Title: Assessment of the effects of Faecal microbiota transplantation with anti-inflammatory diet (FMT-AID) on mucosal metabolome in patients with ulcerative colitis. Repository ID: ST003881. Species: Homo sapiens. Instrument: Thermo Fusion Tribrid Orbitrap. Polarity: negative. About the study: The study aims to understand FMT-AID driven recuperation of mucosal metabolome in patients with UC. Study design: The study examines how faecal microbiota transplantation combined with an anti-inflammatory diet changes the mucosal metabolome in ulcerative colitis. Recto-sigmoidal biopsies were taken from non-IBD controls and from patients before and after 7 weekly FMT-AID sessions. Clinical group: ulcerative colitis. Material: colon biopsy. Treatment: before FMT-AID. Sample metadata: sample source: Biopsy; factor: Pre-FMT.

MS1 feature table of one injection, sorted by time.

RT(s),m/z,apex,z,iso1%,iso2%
682,361.2153,5.1e4,-,-,-
682,614.2690,2.3e4,-,-,-
682,363.2122,1.9e4,-,-,-
682,464.3739,8.3e3,-,-,-
682,468.2814,8.2e3,-,-,-
684,616.3623,1.2e5,1,33,-
684,408.2605,7.7e3,-,-,-
685,173.5383,6.2e4,-,-,-
685,344.2807,4.5e4,-,-,-
685,90.9941,3.5e4,-,-,-
685,434.3043,3.5e4,-,-,-
685,431.1892,2.8e4,-,-,-
685,789.5492,2.3e4,-,-,-
685,750.5467,1.8e4,-,-,-
685,311.1092,1.3e4,-,-,-
685,815.5539,1.2e4,-,-,-
685,339.1327,1.1e4,-,-,-
685,112.0232,8.9e3,-,-,-
687,536.2087,4.4e4,-,-,-
687,572.2584,2.8e4,-,-,-
687,544.4506,2.2e4,1,50,-
687,555.4825,1.8e4,-,-,-
687,310.1779,1.2e4,-,-,-
687,339.2154,9.6e3,-,-,-
687,297.1622,8.7e3,-,-,-
687,167.0349,7.3e3,-,-,-
689,486.2990,9.4e4,1,27,-
689,401.1427,7.5e4,-,-,-
689,409.2727,7.5e4,-,-,-
689,566.2413,3.6e4,-,-,-
689,369.2049,3.6e4,-,-,-
689,327.1269,2.7e4,-,-,-
689,325.2171,2.6e4,-,-,-
689,327.2907,2.0e4,-,-,-
689,558.4663,1.7e4,-,-,-
689,436.3063,1.7e4,-,-,-
689,227.2017,1.6e4,-,-,-
689,116.9306,8.3e3,-,-,-
691,333.2565,9.4e4,-,-,-
691,468.3097,5.0e4,-,-,-
691,431.1755,4.0e4,1,28,-
691,337.2057,3.5e4,-,-,-
691,400.3432,2.6e4,-,-,-
691,325.1959,2.4e4,-,-,-
691,449.1481,2.4e4,-,-,-
691,571.4695,2.4e4,-,-,-
691,640.4255,2.1e4,-,-,-
691,436.3864,2.0e4,-,-,-
691,390.3147,1.9e4,-,-,-
691,534.2813,1.9e4,-,-,-
691,276.1721,1.8e4,-,-,-
691,339.2123,1.5e4,-,-,-
691,285.1263,1.4e4,-,-,-
691,368.2809,1.3e4,-,-,-
691,771.5196,9.9e3,-,-,-
691,523.3467,9.2e3,-,-,-
693,554.4793,5.0e4,-,-,-
693,353.2158,4.9e4,1,21,-
693,277.2174,4.6e4,-,-,-
693,377.1426,3.6e4,-,-,-
693,660.3499,2.4e4,-,-,-
693,295.1375,1.9e4,-,-,-
693,347.2595,1.4e4,-,-,-
693,130.9408,1.1e4,-,-,-
693,555.2732,9.6e3,-,-,-
693,339.2682,9.3e3,-,-,-
694,526.3516,1.0e5,1,29,-
694,375.2307,5.0e4,-,-,-
694,760.5591,3.5e4,1,45,-
694,249.1532,2.8e4,-,-,-
694,570.4661,2.8e4,-,-,-
694,303.2003,2.2e4,-,-,-
694,425.1484,2.1e4,-,-,-
694,326.2702,1.5e4,-,-,-
694,409.2056,1.3e4,-,-,-
694,403.2621,1.1e4,-,-,-
694,375.2755,1.1e4,-,-,-
694,140.0352,9.4e3,-,-,-
694,836.5449,8.2e3,-,-,-
696,580.4949,6.5e4,1,36,-
696,337.1844,4.2e4,-,-,-
696,328.1834,3.7e4,-,-,-
696,511.3110,2.7e4,-,-,-
696,572.2977,2.7e4,-,-,-
696,309.1533,2.6e4,-,-,-
696,800.5455,2.3e4,1,53,-
696,885.5513,2.1e4,1,55,-
696,392.2081,1.9e4,-,-,-
696,694.6362,1.9e4,-,-,-
696,483.2424,1.8e4,-,-,-
696,283.1375,1.7e4,-,-,-
696,397.2266,1.6e4,-,-,-
696,621.3062,1.6e4,-,-,-
696,381.2318,1.5e4,-,-,-
696,569.4981,1.4e4,-,-,-
696,751.5497,8.3e3,-,-,-
696,81.2958,7.8e3,-,-,-
698,275.1689,8.8e4,-,-,-
698,158.9784,6.7e4,-,-,-
698,341.1794,6.4e4,-,-,-
